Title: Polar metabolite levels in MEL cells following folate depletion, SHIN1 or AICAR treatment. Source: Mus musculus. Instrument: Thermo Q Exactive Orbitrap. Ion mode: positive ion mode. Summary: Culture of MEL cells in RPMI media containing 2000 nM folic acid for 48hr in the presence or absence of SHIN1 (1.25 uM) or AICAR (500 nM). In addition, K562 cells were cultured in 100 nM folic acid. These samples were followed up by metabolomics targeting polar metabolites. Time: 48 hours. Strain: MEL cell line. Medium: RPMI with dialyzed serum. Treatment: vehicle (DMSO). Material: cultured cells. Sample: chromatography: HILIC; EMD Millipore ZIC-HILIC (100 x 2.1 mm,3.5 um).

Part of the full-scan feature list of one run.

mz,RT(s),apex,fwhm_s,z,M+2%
431.094,286,2.4e5,31,-,-
454.135,286,2.3e5,14,-,-
202.108,286,2.3e5,21,-,-
310.094,286,2.2e5,9,-,-
303.082,287,4.6e5,33,-,-
241.155,288,1.9e6,20,1,-
337.077,288,1.3e6,27,1,-
379.088,288,1.2e6,37,-,-
556.132,288,5.5e5,16,-,-
299.088,288,5.2e5,20,-,-
247.031,288,4.5e5,24,-,-
133.050,288,3.7e5,26,-,-
209.054,288,3.6e5,23,-,-
574.068,288,3.2e5,21,-,-
206.103,288,3.1e5,31,-,-
395.099,288,2.1e5,14,-,-
378.084,289,1.9e6,24,-,-
431.111,289,1.8e6,17,1,-
192.051,289,1.4e6,40,-,-
627.178,289,1.4e6,11,-,-
245.096,289,9.3e5,27,-,-
540.159,289,8.2e5,14,-,-
618.148,289,7.1e5,10,-,-
280.084,289,6.6e5,13,-,-
353.118,289,5.8e5,38,-,-
377.088,289,5.8e5,23,-,-
430.114,289,4.4e5,17,-,-
237.072,289,4.4e5,17,-,-
489.048,289,3.9e5,37,-,-
422.023,289,3.6e5,20,-,-
242.027,289,3.5e5,24,-,-
154.098,289,3.0e5,14,-,-
350.089,289,2.8e5,15,1,-
371.102,289,2.7e5,4,-,-
524.184,289,2.6e5,14,-,-
508.111,289,2.6e5,14,-,-
290.068,289,2.3e5,30,-,-
498.037,289,2.2e5,19,1,-
412.109,289,2.2e5,40,-,-
528.215,289,2.1e5,11,-,-
